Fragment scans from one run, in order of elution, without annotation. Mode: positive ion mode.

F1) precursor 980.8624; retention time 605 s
```text
{963.8330, 65},
{945.7978, 107},
{945.7726, 49},
{927.7549, 42},
{920.7984, 57},
{601.5124, 43},
{585.4919, 50},
{577.5040, 50},
{575.4885, 54},
{503.0976, 56},
{429.0941, 73},
{281.0443, 79},
{102.1284, 999},
{88.1135, 57}
```

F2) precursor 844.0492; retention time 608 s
```text
{826.7749, 500},
{826.7100, 999},
{573.4697, 208},
{537.4899, 805},
{523.4921, 199},
{523.4743, 596},
{264.2749, 282},
{184.0711, 471}
```

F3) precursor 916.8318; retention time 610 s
```text
{916.8218, 999},
{899.7642, 44},
{898.8513, 9},
{617.5102, 10},
{612.6085, 14},
{605.5480, 206},
{603.5312, 100},
{601.5131, 24},
{264.2667, 8},
{88.1130, 148},
{59.0631, 11}
```

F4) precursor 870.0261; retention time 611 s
```text
{852.7179, 200},
{782.5380, 288},
{599.5087, 504},
{599.4938, 252},
{589.6133, 250},
{589.5984, 500},
{588.6010, 999},
{585.5744, 332},
{580.5084, 248},
{575.5104, 741},
{573.4930, 329},
{563.5148, 489},
{549.4820, 241},
{231.1717, 209}
```

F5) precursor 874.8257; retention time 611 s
```text
{857.7482, 999},
{839.7394, 152},
{603.5237, 287},
{602.5214, 235},
{601.5078, 855},
{600.5048, 798},
{599.5020, 330},
{579.5240, 283},
{578.5207, 278},
{577.5074, 942},
{576.5040, 932},
{575.4977, 693},
{574.4900, 386},
{573.4869, 130}
```

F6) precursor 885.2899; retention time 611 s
```text
{885.2913, 967},
{877.7275, 256},
{868.7509, 107},
{867.7502, 164},
{866.8301, 999},
{613.8925, 103},
{612.8778, 149},
{611.4943, 113},
{586.5915, 144},
{581.8360, 184},
{580.8316, 450},
{564.5096, 148},
{563.5031, 548},
{264.2711, 176}
```

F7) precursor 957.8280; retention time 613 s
```text
{103.1309, 121},
{103.0864, 77},
{102.1280, 999}
```

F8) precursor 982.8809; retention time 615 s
```text
{982.8711, 999},
{979.7502, 9},
{601.5233, 7},
{102.1284, 165}
```

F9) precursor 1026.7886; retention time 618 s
```text
{1026.7977, 999},
{853.7230, 50},
{853.6936, 27},
{601.5244, 27},
{519.1409, 26},
{446.1146, 35},
{445.1185, 92},
{429.0863, 73},
{372.1052, 33},
{371.1012, 172},
{356.0739, 29},
{355.0668, 160},
{341.0166, 44},
{281.0502, 47}
```

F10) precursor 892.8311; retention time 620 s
```text
{892.8232, 999},
{875.7463, 8},
{857.7037, 26},
{827.6743, 9},
{605.5671, 8},
{605.5423, 11},
{579.5542, 7},
{579.5253, 16},
{577.5212, 36},
{576.5100, 10},
{575.5112, 15},
{264.2675, 8},
{88.1130, 133},
{59.0624, 9}
```

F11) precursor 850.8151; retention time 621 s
```text
{833.7523, 65},
{605.5421, 136},
{604.5364, 101},
{579.5245, 266},
{578.5203, 220},
{577.5087, 999},
{576.5056, 875},
{575.5026, 304},
{553.5086, 531},
{552.5053, 529},
{551.4963, 529},
{550.4907, 376},
{549.4847, 159},
{548.4739, 31}
```

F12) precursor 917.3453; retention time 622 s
```text
{917.3436, 999},
{914.4128, 24},
{615.8989, 10},
{614.8948, 129},
{613.8903, 743},
{612.8839, 978},
{611.8792, 198},
{610.9284, 13},
{610.8726, 16}
```

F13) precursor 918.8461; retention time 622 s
```text
{918.8453, 161},
{615.8975, 14},
{614.8961, 252},
{613.8901, 999},
{612.8845, 97},
{88.1129, 34}
```

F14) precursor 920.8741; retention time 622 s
```text
{623.5026, 11},
{616.9034, 114},
{615.8972, 999},
{614.8946, 825},
{613.8903, 307},
{612.9020, 20},
{603.5289, 15},
{102.1272, 14},
{89.1163, 14},
{88.1121, 84}
```

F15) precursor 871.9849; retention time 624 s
```text
{854.7946, 265},
{854.7192, 556},
{853.7653, 397},
{615.6118, 607},
{602.5363, 178},
{601.5191, 178},
{600.5052, 267},
{599.4958, 244},
{598.4913, 355},
{575.5069, 391},
{574.4901, 999},
{573.4856, 217},
{572.5936, 304},
{549.5021, 255}
```

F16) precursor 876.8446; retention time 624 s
```text
{873.9899, 67},
{859.7644, 447},
{841.7516, 85},
{605.5394, 150},
{604.5366, 120},
{603.5233, 990},
{602.5202, 908},
{601.5174, 371},
{579.5225, 848},
{578.5190, 831},
{577.5087, 999},
{576.5043, 871},
{575.5012, 429},
{264.2401, 50}
```

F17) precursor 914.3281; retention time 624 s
```text
{914.3255, 999},
{911.4081, 9},
{895.8672, 14},
{614.8970, 15},
{613.8896, 103},
{612.8835, 230},
{611.8782, 388},
{610.8726, 502},
{609.8659, 440},
{608.8593, 50}
```

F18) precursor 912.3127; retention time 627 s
```text
{912.3130, 999},
{905.7628, 40},
{895.7734, 21},
{894.8629, 66},
{625.5274, 21},
{613.8836, 23},
{613.5115, 16},
{612.8867, 55},
{611.8805, 93},
{610.8700, 116},
{609.8589, 210},
{608.8575, 195},
{607.8488, 132},
{591.5335, 71}
```

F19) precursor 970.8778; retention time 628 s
```text
{970.8757, 999},
{953.8043, 8},
{88.1126, 142}
```

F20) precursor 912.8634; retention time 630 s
```text
{895.7750, 311},
{894.8636, 999},
{830.7335, 133},
{639.5332, 84},
{632.6342, 893},
{630.6160, 218},
{625.5161, 166},
{615.5370, 164},
{614.6232, 224},
{613.5184, 176},
{599.4979, 143},
{591.5323, 598},
{565.5170, 219},
{264.2678, 193}
```

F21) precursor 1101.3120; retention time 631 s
```text
{1101.3085, 999},
{503.1276, 44},
{446.1157, 27},
{445.1544, 43},
{445.1178, 156},
{430.0853, 36},
{429.0908, 197},
{372.1028, 29},
{372.0930, 30},
{371.1001, 242},
{356.0721, 48},
{355.0696, 193},
{341.0175, 87},
{281.0508, 120}
```

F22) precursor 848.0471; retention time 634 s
```text
{830.8843, 253},
{829.7109, 190},
{602.5181, 350},
{601.5300, 269},
{577.5001, 290},
{576.4972, 475},
{575.5005, 158},
{574.4946, 763},
{574.4769, 421},
{573.4988, 999},
{550.5016, 206},
{549.4829, 386},
{548.4728, 422},
{547.4714, 514}
```

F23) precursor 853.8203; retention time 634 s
```text
{836.7784, 25},
{608.5529, 23},
{607.5599, 45},
{581.5438, 26},
{580.5283, 901},
{579.5244, 999},
{578.5208, 482},
{577.5173, 89},
{554.5132, 391},
{553.5098, 558},
{552.5020, 401},
{551.4999, 153},
{550.4926, 35},
{524.4728, 33}
```

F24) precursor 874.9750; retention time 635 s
```text
{857.7563, 175},
{839.7426, 30},
{603.5364, 120},
{601.5172, 999},
{577.5166, 867},
{576.5009, 23},
{575.5017, 983},
{573.4896, 28},
{551.4953, 15},
{313.2709, 19},
{263.2334, 27}
```

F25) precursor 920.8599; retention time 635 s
```text
{920.8577, 999},
{903.9039, 5},
{903.8727, 8},
{881.7617, 32},
{604.5428, 7},
{603.5366, 7},
{578.5317, 14},
{578.5066, 7},
{577.5218, 10},
{88.1130, 119},
{59.0635, 6}
```

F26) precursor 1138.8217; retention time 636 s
```text
{1138.8250, 999},
{882.7518, 165},
{445.1250, 113},
{445.1083, 44},
{430.0760, 65},
{429.0834, 115},
{373.1008, 40},
{371.1001, 154},
{356.0855, 72},
{356.0532, 98},
{355.0704, 148},
{341.0175, 39},
{298.0741, 36},
{223.0664, 42}
```

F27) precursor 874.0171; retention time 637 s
```text
{856.7433, 479},
{786.5796, 72},
{603.5344, 171},
{602.5123, 154},
{601.5318, 95},
{600.5043, 672},
{599.4984, 276},
{591.5230, 100},
{578.5196, 149},
{577.5165, 180},
{576.5063, 999},
{575.5020, 636},
{574.4888, 244},
{573.4815, 159}
```

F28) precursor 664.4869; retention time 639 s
```text
{647.5161, 75},
{646.4750, 74},
{629.5359, 211},
{608.4142, 196},
{608.3807, 313},
{607.3926, 235},
{552.3311, 369},
{496.2892, 82},
{496.2638, 323},
{495.2634, 65},
{440.2062, 184},
{369.3511, 999},
{367.3342, 56},
{233.2279, 56}
```

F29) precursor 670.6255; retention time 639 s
```text
{670.6302, 916},
{373.3677, 260},
{372.3604, 741},
{371.3571, 999},
{370.3542, 617},
{369.3491, 127},
{234.2283, 30},
{217.1861, 23},
{205.1840, 25},
{177.1543, 23},
{175.1503, 22},
{162.1347, 22},
{149.1266, 28},
{147.1144, 26}
```

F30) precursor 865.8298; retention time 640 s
```text
{848.7690, 42},
{606.5519, 191},
{605.5494, 84},
{592.5370, 999},
{591.5335, 493},
{580.5350, 130},
{579.5338, 61},
{578.5214, 803},
{577.5174, 399},
{566.5206, 963},
{565.5175, 519},
{564.5049, 319},
{563.5001, 156},
{552.5057, 71}
```

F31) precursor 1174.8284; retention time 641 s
```text
{1174.8311, 999},
{1158.0179, 141},
{1140.0590, 114},
{896.7734, 103},
{896.7495, 61},
{895.7714, 191},
{879.7330, 77},
{877.7461, 56},
{877.7106, 84},
{597.5012, 57},
{445.1235, 77},
{371.1033, 162},
{355.0652, 60},
{341.0160, 57}
```

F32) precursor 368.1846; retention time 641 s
```text
{307.9729, 31},
{213.1704, 26},
{199.9649, 51},
{173.1366, 16},
{161.1278, 91},
{160.1232, 30},
{159.1182, 29},
{158.1025, 38},
{157.1004, 22},
{102.1249, 18},
{102.0946, 24},
{90.1153, 51},
{89.1158, 497},
{88.1121, 999}
```

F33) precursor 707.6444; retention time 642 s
```text
{707.6368, 999},
{690.7258, 165},
{690.6898, 71},
{690.6231, 43},
{690.4340, 17},
{689.6850, 35},
{658.6507, 34},
{630.5581, 17},
{384.3818, 39},
{369.3411, 116},
{184.0729, 32},
{59.0628, 185}
```

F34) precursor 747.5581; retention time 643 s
```text
{747.5634, 999},
{745.1848, 10},
{606.5488, 13},
{379.2787, 31},
{379.2131, 80},
{369.3503, 194},
{319.1962, 184},
{257.2171, 14},
{243.2043, 13},
{184.0725, 14},
{161.1290, 8},
{149.1342, 14},
{147.1183, 12},
{133.0982, 7}
```

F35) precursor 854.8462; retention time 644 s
```text
{852.0765, 18},
{609.5683, 35},
{608.5678, 23},
{581.5398, 999},
{580.5375, 882},
{579.5331, 283},
{567.5299, 11},
{566.5203, 11},
{553.5095, 575},
{552.5058, 566},
{551.5021, 185},
{239.2361, 12}
```

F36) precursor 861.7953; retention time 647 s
```text
{861.7843, 999},
{857.7502, 36},
{844.8102, 27},
{844.7618, 24},
{760.5961, 34},
{605.5486, 322},
{588.5375, 92},
{587.5480, 27},
{579.5350, 386},
{577.5167, 327},
{576.4984, 46},
{564.5392, 85},
{563.5230, 52},
{562.5286, 36}
```

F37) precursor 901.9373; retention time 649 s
```text
{884.7825, 144},
{884.7577, 102},
{866.7706, 50},
{627.5217, 52},
{604.5349, 709},
{603.5371, 349},
{602.6204, 83},
{602.5195, 999},
{601.5173, 488},
{600.5146, 83},
{581.1208, 41},
{579.5329, 253},
{578.5099, 83},
{577.5032, 62}
```

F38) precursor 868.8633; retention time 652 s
```text
{866.0408, 26},
{581.5380, 999},
{580.5354, 984},
{579.5325, 451},
{254.2561, 15},
{253.2511, 18}
```

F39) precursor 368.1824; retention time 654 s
```text
{323.3148, 156},
{257.2264, 46},
{243.1993, 34},
{233.2261, 66},
{215.1753, 21},
{203.1877, 72},
{179.1742, 39},
{175.1503, 105},
{161.1274, 37},
{135.1184, 67},
{121.1000, 16},
{90.1151, 100},
{89.1165, 621},
{88.1130, 999}
```

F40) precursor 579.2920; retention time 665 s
```text
{579.2929, 191},
{301.1407, 999}
```

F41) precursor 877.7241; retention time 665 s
```text
{860.8110, 23},
{860.7709, 40},
{607.5637, 25},
{604.5358, 591},
{603.5320, 284},
{580.5357, 60},
{579.5317, 49},
{578.5205, 999},
{577.5143, 507},
{576.5090, 63},
{575.4969, 31}
```

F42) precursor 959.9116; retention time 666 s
```text
{942.8542, 295},
{688.6270, 66},
{686.6122, 88},
{664.6264, 82},
{662.6136, 906},
{661.6053, 468},
{660.5972, 999},
{659.5941, 483},
{658.5831, 71},
{604.5372, 55},
{602.5209, 908},
{601.5151, 544},
{574.4915, 76},
{573.4878, 53}
```

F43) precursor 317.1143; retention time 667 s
```text
{317.1165, 999},
{258.2491, 60},
{257.2384, 60},
{257.1049, 60},
{187.0005, 51},
{128.9483, 56},
{89.1136, 12},
{88.1135, 93}
```

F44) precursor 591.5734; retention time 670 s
```text
{591.5648, 999},
{574.4097, 101},
{291.2271, 13},
{57.0708, 8}
```

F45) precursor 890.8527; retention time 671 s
```text
{890.8411, 999},
{873.8230, 114},
{855.8650, 23},
{808.5938, 21},
{645.6157, 44},
{619.6042, 68},
{617.5837, 351},
{605.5502, 30},
{603.5289, 81},
{593.5852, 291},
{591.5629, 621},
{589.5511, 95},
{577.5280, 16},
{575.4944, 42}
```

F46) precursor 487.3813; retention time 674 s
```text
{429.3846, 115},
{429.3684, 35},
{371.1628, 129},
{369.3713, 64},
{369.3507, 337},
{165.0985, 64},
{165.0867, 43},
{102.1393, 51},
{102.1294, 169},
{88.1118, 999},
{59.0637, 26}
```

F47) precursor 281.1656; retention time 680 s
```text
{281.1641, 278},
{207.0910, 196},
{206.0872, 88},
{205.0829, 42},
{151.0275, 999},
{150.0254, 782},
{149.0219, 615},
{123.0332, 33},
{122.0298, 31},
{121.0280, 27},
{93.0308, 10},
{65.0380, 10},
{57.0707, 10}
```

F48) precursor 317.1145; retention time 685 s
```text
{317.1147, 999},
{300.2659, 13},
{300.1419, 13},
{299.1609, 30},
{282.2120, 8},
{258.2498, 16},
{256.9613, 70},
{256.2594, 12},
{232.1127, 15},
{102.1287, 11},
{102.0873, 18},
{88.1143, 36},
{84.0818, 9},
{59.0625, 8}
```

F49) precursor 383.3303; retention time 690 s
```text
{383.3301, 999},
{365.3269, 13},
{322.9972, 11},
{301.2146, 21},
{301.1386, 962},
{104.9932, 12},
{103.1314, 10},
{102.1300, 13},
{81.0712, 23}
```

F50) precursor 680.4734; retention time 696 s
```text
{680.4823, 266},
{663.4524, 999},
{607.3893, 248},
{551.3289, 186},
{495.2678, 135},
{439.2047, 24}
```

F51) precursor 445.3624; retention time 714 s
```text
{445.3676, 999},
{429.0886, 44},
{428.3818, 239},
{427.3585, 94},
{417.3706, 127},
{403.3600, 59},
{399.3673, 49},
{385.3518, 63},
{341.0189, 72},
{307.3000, 63},
{289.2924, 45},
{186.1183, 51},
{185.1185, 79},
{139.0727, 41}
```

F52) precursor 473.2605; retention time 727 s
```text
{473.2643, 999},
{438.9481, 13},
{415.2853, 11},
{414.2714, 32},
{413.2649, 250},
{386.2701, 5},
{378.9101, 8},
{357.1485, 27},
{301.1393, 31},
{227.0061, 5},
{226.9939, 7},
{88.1124, 49},
{59.0628, 126}
```

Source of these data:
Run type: pooled QC
Method: positive mode
Project: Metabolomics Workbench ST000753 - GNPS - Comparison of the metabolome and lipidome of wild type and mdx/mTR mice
